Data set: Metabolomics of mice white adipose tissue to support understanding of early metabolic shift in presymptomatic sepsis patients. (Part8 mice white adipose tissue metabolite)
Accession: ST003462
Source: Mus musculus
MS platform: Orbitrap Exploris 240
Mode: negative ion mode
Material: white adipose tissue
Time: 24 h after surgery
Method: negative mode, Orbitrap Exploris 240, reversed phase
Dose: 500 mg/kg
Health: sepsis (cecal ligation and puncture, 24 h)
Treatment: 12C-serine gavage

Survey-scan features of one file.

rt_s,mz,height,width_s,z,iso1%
3,334.824,8.5e4,12,-,-
4,131.951,7.5e4,9,-,-
4,234.924,7.2e4,9,-,-
5,169.925,1.2e5,7,-,-
5,133.907,1.0e5,6,-,-
5,252.916,7.8e4,10,-,-
5,274.859,8.7e4,43,-,-
5,238.937,4.6e4,6,-,-
5,175.942,3.3e4,21,-,-
7,209.927,4.7e4,15,-,-
7,89.941,3.1e4,15,-,-
7,324.835,2.6e4,12,-,-
7,150.983,1.2e5,18,-,-
7,482.790,8.6e4,11,1,32
7,334.864,7.7e4,12,-,-
7,654.720,6.5e4,8,-,-
7,148.919,5.9e4,63,-,-
7,321.872,4.6e4,13,-,-
7,322.879,4.5e4,9,-,-
7,292.869,3.9e4,10,-,-
7,123.911,3.8e4,10,-,-
7,229.937,3.4e4,15,-,-
8,144.943,1.3e5,16,-,-
8,494.790,1.2e5,15,1,32
8,184.957,8.5e4,11,-,-
8,554.720,7.9e4,11,1,32
8,330.887,7.8e4,15,-,-
8,328.827,7.2e4,12,-,-
8,335.862,6.6e4,13,-,-
8,102.902,6.1e4,11,-,-
8,100.904,5.9e4,12,-,-
8,346.865,5.8e4,57,-,-
8,509.797,4.8e4,14,-,-
8,316.870,4.8e4,7,-,-
8,339.838,4.3e4,13,-,-
8,447.815,3.4e4,24,-,-
8,613.719,3.2e4,7,-,-
8,420.790,3.1e4,27,-,-
8,320.865,3.1e4,6,-,-
8,451.791,2.9e4,10,-,-
8,340.836,2.8e4,17,-,-
8,673.705,2.8e4,17,-,-
9,102.934,1.1e5,50,-,-
9,498.785,6.3e4,58,-,-
9,163.929,5.8e4,11,-,-
9,408.789,5.2e4,11,-,-
9,252.830,4.7e4,11,-,-
9,552.724,3.0e4,7,-,-
9,294.869,2.8e4,10,-,-
9,349.868,7.9e4,11,-,-
9,148.939,2.7e4,28,-,-
10,453.786,9.5e4,18,-,-
10,146.935,6.3e4,42,-,-
10,646.686,3.6e4,17,-,-
10,562.727,3.5e4,19,-,-
10,264.874,3.2e4,9,-,-
10,658.717,2.8e4,14,-,-
11,100.905,1.3e5,11,-,-
11,182.897,1.1e5,20,-,-
11,611.718,8.3e4,13,-,-
11,159.887,8.2e4,17,-,-
11,121.913,7.7e4,11,-,-
11,298.835,7.0e4,10,-,-
11,210.885,6.2e4,28,-,-
11,212.882,4.6e4,38,-,-
11,198.803,4.4e4,10,-,-
11,196.805,4.0e4,9,-,-
11,476.818,3.9e4,11,-,-
11,280.869,3.9e4,14,-,-
11,257.768,3.8e4,7,-,-
11,108.936,3.3e4,21,-,-
11,144.894,2.9e4,8,-,-
11,349.836,2.6e4,8,-,-
11,103.949,2.6e4,9,-,-
12,416.797,8.2e4,36,-,-
12,236.759,6.6e4,13,-,-
12,342.871,4.1e4,16,-,-
12,142.897,3.8e4,14,-,-
12,599.717,3.2e4,15,-,-
12,188.908,2.7e4,6,-,-
12,255.770,4.7e4,14,-,-
13,180.879,3.8e4,22,-,-
13,253.773,3.3e4,18,-,-
13,260.838,2.9e4,29,-,-
14,230.766,1.2e5,14,-,-
14,138.860,9.2e4,26,-,-
14,128.878,8.7e4,30,-,-
14,172.937,4.4e4,31,-,-
14,172.868,9.1e4,42,-,-
14,270.866,4.9e4,24,-,-
15,200.933,7.9e4,37,-,-
15,215.926,4.2e4,29,-,-
15,343.870,3.2e4,13,-,-
15,414.802,2.7e4,17,-,-
16,168.946,3.6e4,33,-,-
17,91.912,1.0e5,63,-,-
17,301.885,3.0e4,19,-,-
17,197.940,1.1e5,50,-,-
18,345.868,3.9e4,17,-,-
18,492.794,3.2e4,39,-,-
18,564.727,2.6e4,20,-,-
19,462.797,3.5e4,53,-,-
19,332.843,2.6e4,11,-,-
20,334.838,1.2e5,35,1,18
20,169.945,3.4e4,43,-,-
20,126.952,3.2e4,30,-,-
21,199.936,7.7e4,36,-,-
22,133.907,1.1e5,14,-,-
22,315.864,1.1e5,43,-,-
22,161.926,4.2e4,61,-,-
22,418.796,4.1e4,29,-,-
22,543.803,2.6e4,30,-,-
23,142.947,4.7e4,38,-,-
23,464.796,3.5e4,49,-,-
24,461.795,1.2e5,51,-,-
26,460.799,2.8e4,28,-,-
27,387.794,3.7e4,32,-,-
27,424.805,3.2e4,26,-,-
30,196.941,1.2e5,42,-,-
30,463.794,1.2e5,53,-,-
32,107.907,2.6e4,60,-,-
34,133.907,1.1e5,13,-,-
34,459.799,3.3e4,54,-,-
34,159.860,3.1e4,31,-,-
34,383.851,2.7e4,41,-,-
35,169.907,8.5e4,52,-,-
37,151.897,4.3e4,49,-,-
37,179.842,3.6e4,28,-,-
37,244.884,2.7e4,27,-,-
38,242.888,7.2e4,41,-,-
38,208.935,3.3e4,22,-,-
39,320.864,3.2e4,30,-,-
40,100.905,2.7e4,15,-,-
42,240.872,5.1e4,35,-,-
42,500.785,4.9e4,22,-,-
42,117.936,4.3e4,61,-,-
42,257.857,2.6e4,32,-,-
43,213.873,1.1e5,40,-,-
43,238.875,1.1e5,41,-,-
43,143.884,1.1e5,45,-,-
43,123.878,1.0e5,40,-,-
43,148.879,8.4e4,43,-,-
43,165.844,8.1e4,27,-,-
43,155.910,7.0e4,49,-,-
43,226.901,6.9e4,43,-,-
43,220.909,6.4e4,44,-,-
43,171.879,5.3e4,18,-,-
43,150.876,3.1e4,25,-,-
43,224.921,2.6e4,35,-,-
43,195.811,7.6e4,19,-,-
43,177.845,3.4e4,31,-,-
43,141.868,3.2e4,50,-,-
44,352.853,7.6e4,54,-,-
44,230.843,3.9e4,29,-,-
44,203.844,3.5e4,39,-,-
44,191.867,3.2e4,31,-,-
45,257.819,4.9e4,39,-,-
47,133.907,1.2e5,18,-,-
47,205.936,5.4e4,54,-,-
47,157.863,4.7e4,43,-,-
47,195.907,4.3e4,44,-,-
47,267.887,3.2e4,15,-,-
49,197.808,8.1e4,27,-,-
49,265.890,6.8e4,29,-,-
49,228.846,6.4e4,27,-,-
51,141.913,5.4e4,41,-,-
51,199.805,3.9e4,29,-,-
51,173.926,1.3e5,7,-,-
51,144.923,1.2e5,26,-,-
51,236.930,1.1e5,61,-,-
51,275.919,8.1e4,26,-,-
51,85.947,7.9e4,3,-,-
51,119.908,7.6e4,3,-,-
51,303.913,6.8e4,31,-,-
51,210.879,6.4e4,23,-,-
51,158.908,5.8e4,49,-,-
51,130.936,4.1e4,3,-,-
51,115.921,4.0e4,7,-,-
51,101.934,3.8e4,6,-,-
51,216.871,3.7e4,33,-,-
51,181.907,3.1e4,43,-,-
51,121.906,2.7e4,13,-,-
51,217.871,2.7e4,8,-,-
52,171.904,2.6e4,50,-,-
53,159.894,4.8e4,45,-,-
54,328.828,3.4e4,12,-,-
54,248.904,8.3e4,42,-,-
54,160.893,5.7e4,49,-,-
55,285.853,3.7e4,22,-,-
55,455.759,3.5e4,40,1,32
56,293.885,8.2e4,28,-,-
56,455.787,4.0e4,55,-,-
56,295.882,2.8e4,18,-,-
57,283.856,4.0e4,26,-,-
59,255.822,6.0e4,28,-,-
59,246.965,4.6e4,7,-,-
60,597.151,4.9e4,3,-,-
60,437.814,3.1e4,9,-,-
61,114.989,9.3e4,3,-,-
61,365.884,5.4e4,4,-,-
61,296.877,4.9e4,4,-,-
61,308.906,4.4e4,3,-,-
61,92.920,3.5e4,5,-,-
61,452.845,3.5e4,3,-,-
61,421.840,3.1e4,4,-,-
61,582.802,3.0e4,3,-,-
61,342.825,3.0e4,24,-,-
61,502.859,3.0e4,3,-,-
61,150.954,2.9e4,3,-,-
61,275.906,2.8e4,6,-,-
62,450.844,1.4e5,4,-,-
62,178.949,1.2e5,3,-,-
62,134.875,1.2e5,4,-,-
62,126.881,1.1e5,15,-,-
62,294.879,1.0e5,3,-,-
62,180.862,9.1e4,4,-,-
62,564.829,8.3e4,3,-,-
62,128.878,8.2e4,12,-,-
62,178.865,7.0e4,4,-,-
62,302.874,5.6e4,3,-,-
62,548.852,5.6e4,3,-,-
62,580.802,5.3e4,3,-,-
62,402.917,5.2e4,3,-,-
62,310.857,4.7e4,4,-,-
62,138.869,4.6e4,4,-,-
62,276.897,4.1e4,5,-,-
62,144.904,3.8e4,3,-,-
62,182.860,3.7e4,4,-,-
62,149.937,3.7e4,3,-,-
62,436.866,3.6e4,3,-,-
62,140.868,3.5e4,3,-,-
62,118.966,3.3e4,3,-,-
62,306.869,3.1e4,4,-,-
62,305.909,2.6e4,4,-,-
62,193.839,2.6e4,4,-,-
62,147.921,2.6e4,3,-,-
62,466.817,6.6e4,4,-,-
62,468.817,3.0e4,4,-,-
62,326.793,2.9e4,3,-,-
64,242.943,7.5e4,3,-,-
64,100.905,6.3e4,3,-,-
64,102.902,2.8e4,3,-,-
65,258.916,1.0e5,4,-,-
65,192.929,7.6e4,4,-,-
67,140.012,1.1e5,4,-,-
67,203.074,1.1e5,5,-,-
67,159.860,8.2e4,5,-,-
69,132.030,1.4e5,3,-,-
69,222.811,1.3e5,6,-,-
69,203.087,1.0e5,5,-,-
69,228.064,1.2e5,2,-,-
70,168.043,1.2e5,3,-,-
70,229.012,1.1e5,5,-,-
71,96.960,1.2e5,7,-,-
71,159.854,1.4e5,6,-,-
71,208.837,1.1e5,6,-,-
71,181.838,1.1e5,7,-,-
71,228.846,8.9e4,3,-,-
71,206.840,8.8e4,7,-,-
71,324.094,8.2e4,3,-,-
71,100.953,3.6e4,3,-,-
71,219.082,3.6e4,3,-,-
72,226.824,1.3e5,2,-,-
72,213.873,1.1e5,3,-,-
72,143.884,1.1e5,3,-,-
72,273.827,1.0e5,5,-,-
72,275.824,1.0e5,4,-,-
72,267.848,6.7e4,3,-,-
72,258.819,6.3e4,3,-,-
72,223.839,6.3e4,3,-,-
72,230.843,5.9e4,7,-,-
72,145.881,5.8e4,4,-,-
72,256.822,4.5e4,4,-,-
72,261.813,3.2e4,5,-,-
73,173.104,1.3e5,3,-,-
73,185.866,1.2e5,3,-,-
73,118.051,8.6e4,3,-,-
73,159.879,7.7e4,3,-,-
73,195.051,7.6e4,3,-,-
73,220.845,4.1e4,2,-,-
73,210.867,3.5e4,3,-,-
73,232.931,1.4e5,3,-,-
73,339.838,1.3e5,4,1,20
73,292.072,1.1e5,3,-,-
73,188.942,1.0e5,3,-,-
73,245.043,1.0e5,3,-,-
73,159.869,9.3e4,3,-,-
73,229.937,8.5e4,2,-,-
73,265.850,7.5e4,5,-,-
73,124.991,7.3e4,2,-,-
73,157.931,6.2e4,3,-,-
73,175.942,6.2e4,3,-,-
73,401.018,5.9e4,3,-,-
73,185.947,5.0e4,2,-,-
73,143.952,4.7e4,5,-,-
73,294.069,4.2e4,3,-,-
73,337.902,3.9e4,3,-,-
73,165.040,3.7e4,3,-,-
73,186.934,3.4e4,3,-,-
74,217.030,1.3e5,3,-,-
74,229.882,1.2e5,3,-,-
74,235.942,1.1e5,3,-,-
74,313.950,1.0e5,5,-,-
74,293.049,1.0e5,2,-,-
74,277.861,1.0e5,3,-,-
74,403.149,9.1e4,3,-,-
74,402.026,8.8e4,3,-,-
74,128.035,7.1e4,3,-,-
74,245.971,6.8e4,3,-,-
74,279.858,6.7e4,3,-,-
74,263.853,6.2e4,3,-,-
74,228.886,6.0e4,3,-,-
74,230.883,6.0e4,3,-,-
74,270.911,5.8e4,3,-,-
74,240.973,5.6e4,3,-,-
74,161.046,5.2e4,5,-,-
74,104.021,5.1e4,3,-,-
74,408.180,5.1e4,3,-,-
74,225.846,4.8e4,4,-,-
74,349.925,4.4e4,2,-,-
74,119.035,4.4e4,5,-,-
74,251.002,3.9e4,3,-,-
74,150.071,3.8e4,3,-,-
74,331.915,3.7e4,2,-,-
74,315.947,3.3e4,5,-,-
74,101.024,3.1e4,6,-,-
74,233.877,3.1e4,3,-,-
74,89.005,3.0e4,3,-,-
75,185.845,1.3e5,5,-,-
75,223.849,1.3e5,5,-,-
75,307.915,1.2e5,4,-,-
75,347.928,7.1e4,3,-,-
75,184.879,6.4e4,5,-,-
75,329.917,5.7e4,3,-,-
75,222.852,4.7e4,4,-,-
75,297.776,1.3e5,4,-,-
75,170.833,1.3e5,4,-,-
75,221.852,1.1e5,5,-,-
75,262.807,1.1e5,3,-,-
75,265.858,8.2e4,2,-,-
75,168.836,8.1e4,4,-,-
75,299.773,7.2e4,3,-,-
75,172.830,6.4e4,4,-,-
75,269.942,5.4e4,6,-,-
75,195.904,3.9e4,4,-,-
75,220.855,3.5e4,4,-,-
75,183.879,2.8e4,4,-,-
76,329.819,5.1e4,3,-,-
76,323.979,5.0e4,5,-,-
76,277.973,4.5e4,5,-,-
76,141.980,3.8e4,3,-,-
77,249.808,1.4e5,5,-,-
77,239.881,6.2e4,4,-,-
77,222.985,5.8e4,5,-,-
77,176.979,5.5e4,6,-,-
77,145.941,5.2e4,20,-,-
77,279.005,3.6e4,3,-,-
77,285.915,3.3e4,3,-,-
77,159.869,1.4e5,5,-,-
77,138.907,1.3e5,3,-,-
77,308.099,9.2e4,3,-,-
77,237.883,8.0e4,4,-,-
77,92.920,7.6e4,5,-,-
77,182.897,7.3e4,5,-,-
77,152.979,4.2e4,3,-,-
77,174.865,4.1e4,7,-,-
77,130.875,4.1e4,5,-,-
77,94.917,3.1e4,3,-,-
77,124.886,3.0e4,5,-,-
77,162.077,3.0e4,3,-,-
77,339.026,2.9e4,3,-,-
79,123.878,9.6e4,6,-,-
79,201.802,8.7e4,4,-,-
79,143.884,7.9e4,6,-,-
79,174.088,4.5e4,3,-,-
79,131.083,3.9e4,5,-,-
79,213.873,1.0e5,5,-,-
79,238.858,8.8e4,10,-,-
79,239.931,8.0e4,3,-,-
79,240.855,5.3e4,10,-,-
79,230.843,4.9e4,4,-,-
79,218.817,4.8e4,4,-,-
79,283.856,4.0e4,3,-,-
80,185.845,1.1e5,9,-,-
80,247.962,8.4e4,3,-,-
80,277.904,7.2e4,3,-,-
80,238.875,4.4e4,5,-,-
80,267.848,4.4e4,16,-,-
80,148.879,3.5e4,5,-,-
80,232.764,3.2e4,3,-,-
80,254.775,2.9e4,3,-,-
81,259.816,8.9e4,4,-,-
81,283.078,8.5e4,3,-,-
81,347.995,5.3e4,2,-,-
81,152.996,4.7e4,4,-,-
81,344.947,4.6e4,3,-,-
81,384.872,3.7e4,4,-,-
81,296.917,3.0e4,4,-,-
81,346.944,3.0e4,4,-,-
81,343.869,2.8e4,3,-,-
